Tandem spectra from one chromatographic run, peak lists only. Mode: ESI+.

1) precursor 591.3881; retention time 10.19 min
#1 121.065;113
#2 123.119;111
#3 124.088;113
#4 135.126;141
#5 137.102;124
#6 144.076;120
#7 157.139;113
#8 163.151;111
#9 164.079;115
#10 164.113;164
#11 175.045;115
#12 193.049;174
#13 195.060;115
#14 197.069;117
#15 213.073;348
#16 214.082;126
#17 229.066;113
#18 249.109;117
#19 265.254;111
#20 267.120;162
#21 270.281;113
#22 327.338;130
#23 345.364;111
#24 353.356;109
#25 381.463;132
#26 397.250;157
#27 477.319;126
#28 479.265;250
#29 480.272;174
#30 481.276;128
#31 485.505;151
#32 531.366;134
#33 533.388;117
#34 575.431;117
#35 589.454;182
#36 591.387;1000

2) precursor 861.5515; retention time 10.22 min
#1 117.087;125
#2 118.080;121
#3 256.211;123
#4 393.219;101
#5 415.179;1000
#6 416.177;330
#7 417.181;102
#8 471.236;793
#9 471.296;146
#10 472.236;228
#11 472.298;99
#12 527.300;930
#13 528.302;268
#14 529.311;161
#15 563.222;364
#16 564.226;101
#17 567.518;101
#18 581.239;383
#19 583.237;129
#20 584.356;114
#21 588.184;118
#22 604.549;114
#23 619.289;137
#24 620.298;209
#25 637.307;378
#26 638.307;173
#27 639.309;104
#28 675.347;266
#29 676.356;180
#30 693.366;152
#31 694.364;114
#32 728.325;123
#33 731.407;296
#34 859.518;157
#35 859.562;142
#36 861.545;123

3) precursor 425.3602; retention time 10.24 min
#1 83.086;71
#2 93.069;64
#3 95.085;136
#4 97.098;52
#5 101.065;76
#6 121.100;51
#7 123.114;68
#8 125.065;87
#9 125.101;64
#10 131.087;71
#11 133.100;56
#12 155.997;81
#13 156.077;71
#14 158.152;63
#15 181.023;69
#16 187.118;64
#17 193.079;68
#18 198.212;64
#19 217.902;73
#20 226.251;60
#21 230.244;68
#22 234.097;79
#23 235.205;51
#24 252.229;83
#25 254.290;62
#26 258.277;53
#27 281.988;60
#28 289.143;59
#29 297.340;60
#30 308.326;55
#31 328.301;69
#32 348.247;78
#33 365.326;58
#34 370.351;70
#35 374.348;63
#36 425.358;1000

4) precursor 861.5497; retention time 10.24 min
#1 108.086;91
#2 127.071;91
#3 138.137;105
#4 188.123;135
#5 194.923;88
#6 275.170;89
#7 374.164;95
#8 403.822;94
#9 415.175;942
#10 415.266;92
#11 416.174;241
#12 418.172;105
#13 438.240;89
#14 471.236;965
#15 472.239;113
#16 479.714;110
#17 527.297;1000
#18 527.422;113
#19 528.301;291
#20 528.441;94
#21 563.232;150
#22 564.229;91
#23 565.242;86
#24 581.237;360
#25 582.239;152
#26 583.370;290
#27 619.284;174
#28 620.299;99
#29 637.302;199
#30 639.325;99
#31 675.360;127
#32 693.360;111
#33 694.377;119
#34 732.424;133
#35 749.425;106
#36 858.533;164

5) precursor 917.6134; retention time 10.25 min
#1 178.122;95
#2 315.276;102
#3 365.197;104
#4 415.175;554
#5 416.182;240
#6 471.237;1000
#7 472.240;204
#8 472.332;112
#9 473.237;92
#10 527.302;879
#11 528.304;462
#12 529.321;128
#13 563.228;106
#14 564.233;143
#15 581.237;828
#16 582.241;232
#17 583.354;152
#18 584.391;111
#19 619.293;194
#20 620.292;146
#21 637.298;388
#22 638.302;189
#23 640.415;97
#24 647.206;123
#25 675.354;204
#26 676.346;92
#27 693.367;368
#28 694.362;189
#29 730.993;92
#30 731.419;347
#31 732.082;123
#32 749.343;106
#33 749.419;189
#34 750.445;181
#35 787.468;140
#36 899.586;181

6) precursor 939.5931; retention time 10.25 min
#1 257.157;85
#2 351.109;76
#3 366.170;74
#4 368.262;98
#5 415.184;72
#6 416.174;98
#7 419.474;98
#8 471.239;88
#9 472.259;72
#10 564.241;81
#11 581.243;90
#12 582.237;184
#13 583.349;72
#14 619.306;105
#15 620.329;105
#16 621.290;83
#17 636.354;76
#18 637.297;77
#19 639.321;81
#20 640.417;110
#21 675.352;79
#22 676.351;136
#23 693.361;76
#24 694.359;153
#25 694.474;96
#26 695.365;85
#27 696.361;92
#28 731.445;94
#29 732.414;76
#30 745.957;79
#31 751.450;87
#32 786.819;74
#33 809.519;72
#34 935.674;85
#35 936.774;88
#36 939.591;1000

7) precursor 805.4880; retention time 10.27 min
#1 65.904;108
#2 117.087;110
#3 123.057;120
#4 132.102;118
#5 141.127;149
#6 146.980;189
#7 163.108;120
#8 184.074;432
#9 261.190;118
#10 298.133;143
#11 323.186;191
#12 415.179;1000
#13 415.236;112
#14 416.175;295
#15 427.352;110
#16 467.683;108
#17 471.238;959
#18 472.236;345
#19 527.301;705
#20 528.300;432
#21 529.322;243
#22 563.230;309
#23 565.251;120
#24 581.243;334
#25 583.363;143
#26 584.370;158
#27 619.290;218
#28 626.569;135
#29 637.326;170
#30 641.591;122
#31 648.346;125
#32 675.369;176
#33 732.407;110
#34 733.429;116
#35 734.395;124
#36 745.504;110

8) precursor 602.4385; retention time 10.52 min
#1 86.101;51
#2 104.061;60
#3 124.086;51
#4 151.073;63
#5 161.059;117
#6 179.006;51
#7 179.071;173
#8 189.056;50
#9 195.987;51
#10 197.074;55
#11 207.067;325
#12 208.065;127
#13 225.075;1000
#14 226.079;121
#15 227.087;60
#16 235.207;53
#17 240.277;54
#18 255.089;49
#19 266.134;71
#20 268.138;54
#21 272.167;50
#22 281.142;164
#23 283.150;82
#24 294.320;50
#25 299.149;118
#26 337.198;63
#27 376.173;57
#28 433.256;120
#29 488.291;60
#30 490.313;111
#31 491.322;56
#32 493.275;134
#33 537.296;50
#34 545.380;263
#35 600.422;160
#36 602.435;591

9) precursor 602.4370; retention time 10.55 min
#1 105.069;82
#2 107.049;76
#3 107.084;98
#4 121.058;88
#5 122.103;94
#6 124.088;108
#7 133.065;81
#8 161.057;120
#9 178.996;102
#10 179.068;190
#11 180.181;74
#12 192.132;85
#13 207.066;554
#14 208.066;74
#15 219.118;116
#16 225.074;589
#17 226.077;145
#18 227.085;78
#19 243.083;74
#20 264.127;115
#21 269.103;86
#22 281.140;222
#23 309.202;74
#24 313.273;79
#25 337.193;109
#26 360.188;91
#27 361.252;76
#28 433.251;123
#29 434.252;74
#30 451.323;84
#31 482.507;76
#32 490.310;225
#33 493.272;187
#34 545.383;118
#35 600.419;382
#36 602.438;1000

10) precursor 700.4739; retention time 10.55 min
#1 88.009;75
#2 104.105;90
#3 111.099;114
#4 137.080;77
#5 184.072;928
#6 185.073;144
#7 201.124;79
#8 207.065;92
#9 207.108;77
#10 225.066;71
#11 228.137;92
#12 232.126;96
#13 247.088;68
#14 265.103;109
#15 267.244;68
#16 274.135;83
#17 279.267;69
#18 283.115;85
#19 292.153;130
#20 302.140;97
#21 319.219;69
#22 320.147;346
#23 320.186;71
#24 339.290;109
#25 394.271;83
#26 397.213;92
#27 403.301;79
#28 421.263;73
#29 465.324;85
#30 529.320;90
#31 588.347;80
#32 589.339;130
#33 640.448;126
#34 696.490;71
#35 697.445;69
#36 700.471;1000

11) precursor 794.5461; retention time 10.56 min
#1 86.095;155
#2 89.062;230
#3 130.161;353
#4 131.161;184
#5 132.100;458
#6 132.122;155
#7 184.075;286
#8 247.204;163
#9 302.140;160
#10 320.143;175
#11 323.105;189
#12 326.129;157
#13 334.161;143
#14 343.208;172
#15 362.154;160
#16 485.674;160
#17 495.265;146
#18 537.355;172
#19 551.324;636
#20 552.325;239
#21 592.433;192
#22 600.506;152
#23 601.408;146
#24 606.542;152
#25 607.387;726
#26 608.388;373
#27 609.397;254
#28 645.451;213
#29 653.554;239
#30 655.469;152
#31 656.293;184
#32 663.447;1000
#33 664.447;431
#34 665.482;207
#35 749.515;175
#36 782.563;192

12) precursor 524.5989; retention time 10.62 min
#1 270.314;45
#2 521.374;32
#3 522.597;1000
#4 522.706;33
#5 524.603;117

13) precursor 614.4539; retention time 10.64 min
#1 86.094;243
#2 116.085;202
#3 117.068;198
#4 118.087;461
#5 119.092;219
#6 135.041;211
#7 137.044;223
#8 140.083;206
#9 151.083;255
#10 166.097;271
#11 174.131;215
#12 181.050;1000
#13 182.053;247
#14 182.103;340
#15 199.060;381
#16 236.100;243
#17 262.174;312
#18 276.125;239
#19 277.119;219
#20 286.306;271
#21 288.232;231
#22 304.270;198
#23 351.297;243
#24 359.345;211
#25 360.156;219
#26 390.192;255
#27 415.361;235
#28 426.421;211
#29 467.520;211
#30 493.431;198
#31 502.320;328
#32 517.446;202
#33 529.503;202
#34 611.250;255
#35 611.559;202
#36 612.402;231

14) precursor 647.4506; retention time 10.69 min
#1 82.067;91
#2 124.089;102
#3 152.102;67
#4 163.083;56
#5 165.056;68
#6 192.073;67
#7 209.105;67
#8 215.182;80
#9 221.092;79
#10 237.075;60
#11 254.072;111
#12 264.269;108
#13 302.141;65
#14 316.195;78
#15 333.205;71
#16 340.270;88
#17 343.324;78
#18 359.115;63
#19 413.362;75
#20 415.227;58
#21 419.237;63
#22 436.267;58
#23 477.293;73
#24 483.760;61
#25 517.134;100
#26 535.324;243
#27 535.507;67
#28 536.320;84
#29 537.598;63
#30 563.534;60
#31 583.514;57
#32 587.479;67
#33 633.811;63
#34 644.547;67
#35 645.537;135
#36 647.449;1000

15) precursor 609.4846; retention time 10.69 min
#1 58.967;112
#2 105.068;112
#3 121.066;252
#4 124.085;124
#5 127.114;118
#6 145.101;120
#7 150.078;138
#8 163.114;144
#9 173.018;124
#10 174.127;388
#11 175.134;130
#12 177.125;120
#13 191.099;134
#14 202.026;132
#15 202.123;212
#16 203.835;116
#17 204.140;1000
#18 209.102;110
#19 215.127;120
#20 225.145;114
#21 233.192;116
#22 238.221;116
#23 248.132;262
#24 262.094;114
#25 276.124;948
#26 277.127;322
#27 282.318;202
#28 295.136;130
#29 313.335;120
#30 350.195;150
#31 352.400;120
#32 501.464;128
#33 550.579;134
#34 554.562;138
#35 591.580;170
#36 607.633;124

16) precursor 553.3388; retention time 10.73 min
#1 125.058;124
#2 129.990;124
#3 134.085;107
#4 153.093;122
#5 176.082;104
#6 179.086;105
#7 179.105;124
#8 192.863;118
#9 200.206;129
#10 203.032;122
#11 217.151;127
#12 254.291;273
#13 282.315;169
#14 283.308;146
#15 300.287;104
#16 311.292;111
#17 441.215;175
#18 464.511;162
#19 470.889;149
#20 482.528;113
#21 494.595;109
#22 495.559;124
#23 497.280;1000
#24 498.280;344
#25 499.280;105
#26 532.556;105
#27 534.591;116
#28 535.422;104
#29 536.551;175
#30 536.591;109
#31 536.628;125
#32 550.434;111
#33 550.595;556
#34 551.361;109
#35 551.481;171
#36 551.596;464

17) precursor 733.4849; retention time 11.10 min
#1 123.075;85
#2 141.167;94
#3 149.140;78
#4 184.073;582
#5 185.082;65
#6 186.071;85
#7 232.867;70
#8 236.102;61
#9 274.159;105
#10 279.092;106
#11 280.099;70
#12 281.251;71
#13 282.095;101
#14 295.120;65
#15 297.097;119
#16 297.141;61
#17 304.117;61
#18 316.145;62
#19 325.179;87
#20 326.270;84
#21 363.107;74
#22 433.200;67
#23 473.379;65
#24 489.508;71
#25 527.336;89
#26 539.479;78
#27 589.550;71
#28 591.537;176
#29 591.622;74
#30 592.533;116
#31 623.369;75
#32 671.554;65
#33 673.455;121
#34 677.434;89
#35 730.524;113
#36 733.485;1000

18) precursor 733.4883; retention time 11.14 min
#1 87.043;68
#2 106.992;62
#3 108.084;68
#4 118.089;68
#5 121.063;62
#6 124.085;62
#7 125.000;66
#8 150.030;69
#9 184.075;834
#10 217.088;70
#11 234.076;63
#12 235.095;86
#13 243.072;77
#14 261.073;107
#15 279.087;136
#16 280.090;204
#17 297.099;213
#18 298.104;115
#19 337.274;70
#20 353.160;109
#21 359.116;65
#22 461.360;63
#23 489.294;66
#24 590.537;67
#25 591.530;79
#26 591.571;70
#27 592.615;70
#28 618.395;74
#29 621.379;64
#30 673.463;159
#31 674.480;153
#32 675.460;88
#33 728.510;75
#34 729.514;74
#35 730.522;164
#36 733.487;1000

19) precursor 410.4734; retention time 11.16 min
#1 83.083;71
#2 85.075;71
#3 86.095;140
#4 97.099;95
#5 99.083;96
#6 101.068;99
#7 109.099;64
#8 113.095;82
#9 118.066;63
#10 123.055;62
#11 125.074;61
#12 126.099;68
#13 147.076;97
#14 149.023;78
#15 149.133;73
#16 158.102;87
#17 158.195;68
#18 162.135;76
#19 166.087;105
#20 175.158;83
#21 183.110;90
#22 184.077;162
#23 185.096;70
#24 189.120;72
#25 190.122;64
#26 199.075;78
#27 201.162;85
#28 214.253;87
#29 218.090;70
#30 254.091;68
#31 259.237;71
#32 302.280;61
#33 339.347;72
#34 364.305;82
#35 374.388;64
#36 410.473;1000

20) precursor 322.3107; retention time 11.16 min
#1 94.073;94
#2 97.056;67
#3 102.047;60
#4 107.056;71
#5 110.063;58
#6 123.086;66
#7 124.091;70
#8 125.061;63
#9 126.086;68
#10 131.881;56
#11 136.019;53
#12 149.026;75
#13 150.105;54
#14 152.109;122
#15 161.146;89
#16 167.113;69
#17 170.995;52
#18 171.094;81
#19 172.120;52
#20 185.090;56
#21 190.031;67
#22 195.179;75
#23 198.078;53
#24 203.092;89
#25 203.118;68
#26 208.163;54
#27 214.116;59
#28 237.182;70
#29 250.246;58
#30 266.106;74
#31 266.213;60
#32 273.163;82
#33 277.169;53
#34 286.305;55
#35 320.167;58
#36 322.312;1000

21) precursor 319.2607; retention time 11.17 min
#1 70.032;610
#2 109.101;636
#3 110.059;662
#4 113.059;896
#5 120.057;610
#6 132.095;857
#7 136.087;792
#8 138.091;597
#9 147.115;792
#10 148.086;675
#11 154.089;1000
#12 162.101;961
#13 163.113;675
#14 171.136;805
#15 174.071;610
#16 181.096;727
#17 187.100;610
#18 190.086;727
#19 191.143;662
#20 194.075;649
#21 197.089;844
#22 213.115;779
#23 214.113;948
#24 215.109;610
#25 236.115;701
#26 238.154;766
#27 239.198;571
#28 248.968;727
#29 253.100;701
#30 258.160;727
#31 259.148;636
#32 260.163;727
#33 272.299;662
#34 276.164;662
#35 277.130;779
#36 317.118;636

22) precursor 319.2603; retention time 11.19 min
#1 65.922;419
#2 94.067;419
#3 97.053;403
#4 98.065;435
#5 110.059;1000
#6 111.066;460
#7 120.085;524
#8 124.078;524
#9 135.080;363
#10 136.107;403
#11 149.096;564
#12 158.085;371
#13 159.076;564
#14 166.089;460
#15 173.094;379
#16 175.145;403
#17 176.064;516
#18 176.112;452
#19 177.129;387
#20 192.081;379
#21 205.151;379
#22 213.116;952
#23 213.154;492
#24 214.238;435
#25 216.151;476
#26 217.152;435
#27 234.164;403
#28 236.750;387
#29 238.095;411
#30 238.123;613
#31 241.144;371
#32 260.163;395
#33 273.182;371
#34 273.228;774
#35 292.272;379
#36 295.034;371

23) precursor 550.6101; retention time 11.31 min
#1 101.072;515
#2 102.075;500
#3 119.050;588
#4 121.065;412
#5 127.105;426
#6 179.146;507
#7 179.186;434
#8 194.161;493
#9 215.179;478
#10 229.187;515
#11 254.294;787
#12 268.312;559
#13 270.054;426
#14 282.318;794
#15 284.292;603
#16 295.130;530
#17 303.740;412
#18 310.309;419
#19 326.274;448
#20 366.179;419
#21 391.369;419
#22 408.412;412
#23 461.364;419
#24 464.524;522
#25 467.559;522
#26 476.490;426
#27 483.532;441
#28 492.553;588
#29 506.567;456
#30 508.561;419
#31 511.058;456
#32 532.534;515
#33 534.560;1000
#34 535.572;632
#35 545.480;559
#36 547.350;551

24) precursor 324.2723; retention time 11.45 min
#1 85.100;104
#2 99.013;205
#3 101.024;76
#4 112.020;71
#5 115.033;88
#6 115.962;69
#7 120.080;80
#8 124.084;71
#9 126.039;98
#10 128.050;159
#11 131.162;109
#12 146.027;88
#13 146.060;90
#14 155.085;68
#15 158.192;93
#16 161.181;85
#17 163.019;109
#18 164.025;84
#19 168.091;120
#20 171.099;88
#21 176.080;68
#22 179.140;79
#23 182.101;99
#24 187.113;90
#25 190.036;82
#26 204.070;77
#27 205.883;71
#28 212.119;76
#29 217.228;91
#30 227.124;104
#31 244.878;80
#32 253.216;95
#33 265.140;90
#34 265.250;76
#35 279.089;110
#36 324.273;1000

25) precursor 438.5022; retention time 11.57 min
#1 93.067;92
#2 95.070;80
#3 97.108;92
#4 101.070;83
#5 110.098;97
#6 111.072;90
#7 111.087;158
#8 135.110;120
#9 137.141;108
#10 146.101;92
#11 147.045;118
#12 166.094;112
#13 186.086;102
#14 186.219;112
#15 203.180;88
#16 212.235;87
#17 214.253;93
#18 226.082;123
#19 226.256;100
#20 227.148;122
#21 237.212;72
#22 253.062;73
#23 256.110;105
#24 257.221;98
#25 268.299;100
#26 270.223;105
#27 279.268;90
#28 319.174;87
#29 339.269;93
#30 347.287;77
#31 396.398;117
#32 405.368;87
#33 436.390;188
#34 436.445;93
#35 436.503;87
#36 438.506;1000

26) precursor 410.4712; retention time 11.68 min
#1 94.065;60
#2 100.077;59
#3 101.068;64
#4 101.084;59
#5 112.107;61
#6 119.087;68
#7 124.087;55
#8 133.105;70
#9 149.026;67
#10 151.120;86
#11 153.089;58
#12 161.131;52
#13 179.111;62
#14 184.074;77
#15 187.230;53
#16 191.107;56
#17 192.061;50
#18 200.229;50
#19 207.123;53
#20 214.250;56
#21 225.169;63
#22 228.235;98
#23 242.286;100
#24 252.278;52
#25 256.272;56
#26 257.272;55
#27 281.164;54
#28 312.324;70
#29 313.303;57
#30 319.252;60
#31 332.312;51
#32 334.286;56
#33 363.214;61
#34 397.210;62
#35 408.413;85
#36 410.471;1000

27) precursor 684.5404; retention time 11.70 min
#1 117.074;137
#2 135.080;149
#3 161.058;224
#4 175.114;113
#5 189.049;128
#6 207.066;243
#7 209.154;101
#8 221.127;164
#9 224.281;111
#10 225.075;1000
#11 225.112;157
#12 226.076;248
#13 235.062;108
#14 241.104;140
#15 243.084;284
#16 251.174;106
#17 268.097;113
#18 282.135;142
#19 282.282;183
#20 283.129;106
#21 304.315;145
#22 308.264;125
#23 319.182;101
#24 323.829;123
#25 337.199;106
#26 355.209;205
#27 356.217;108
#28 378.321;118
#29 399.420;159
#30 517.359;157
#31 617.517;125
#32 629.508;108
#33 639.523;104
#34 664.623;125
#35 681.417;193
#36 684.548;125

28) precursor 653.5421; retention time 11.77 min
#1 133.067;61
#2 147.122;35
#3 151.075;35
#4 161.059;87
#5 163.072;35
#6 164.081;38
#7 166.168;35
#8 179.070;112
#9 181.082;35
#10 189.060;64
#11 191.121;35
#12 192.137;54
#13 197.083;82
#14 205.085;36
#15 207.065;238
#16 208.072;83
#17 210.181;34
#18 218.120;58
#19 220.141;34
#20 225.077;1000
#21 226.080;70
#22 234.115;34
#23 243.085;88
#24 264.124;267
#25 264.271;38
#26 265.128;102
#27 282.141;41
#28 298.283;48
#29 319.323;35
#30 337.201;51
#31 355.213;83
#32 369.239;39
#33 432.235;35
#34 467.332;45
#35 471.555;34
#36 484.996;33

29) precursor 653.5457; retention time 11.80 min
#1 97.061;61
#2 122.102;87
#3 132.100;56
#4 150.085;61
#5 161.062;118
#6 165.051;73
#7 188.148;59
#8 189.051;148
#9 190.121;64
#10 192.137;137
#11 193.052;63
#12 207.068;222
#13 216.104;74
#14 219.122;69
#15 220.067;60
#16 225.076;1000
#17 226.076;151
#18 231.174;65
#19 238.153;64
#20 243.086;183
#21 260.166;78
#22 262.106;70
#23 264.015;73
#24 264.123;665
#25 264.266;92
#26 265.128;242
#27 265.273;64
#28 266.268;60
#29 311.300;62
#30 321.170;65
#31 337.199;203
#32 355.208;65
#33 455.379;79
#34 544.366;71
#35 594.241;65
#36 635.655;70

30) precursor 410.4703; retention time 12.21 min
#1 73.929;48
#2 95.084;53
#3 111.081;42
#4 117.065;42
#5 120.076;37
#6 123.117;49
#7 124.120;38
#8 149.019;41
#9 158.148;42
#10 158.182;47
#11 159.084;40
#12 165.168;47
#13 167.090;62
#14 175.148;50
#15 179.108;66
#16 189.139;50
#17 214.268;68
#18 230.238;48
#19 244.932;55
#20 275.164;43
#21 279.088;49
#22 301.247;43
#23 306.187;44
#24 310.845;45
#25 321.252;39
#26 324.266;45
#27 344.246;57
#28 347.318;53
#29 353.113;93
#30 355.310;44
#31 360.194;38
#32 367.298;39
#33 371.183;43
#34 396.954;50
#35 408.362;42
#36 410.471;1000

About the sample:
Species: Pseudomonas aeruginosa
Instrument: maXis
Sample: treatment: no bicarbonate (control); strain: PACF09
Project: Bicarbonate and Pseudomonas 3D
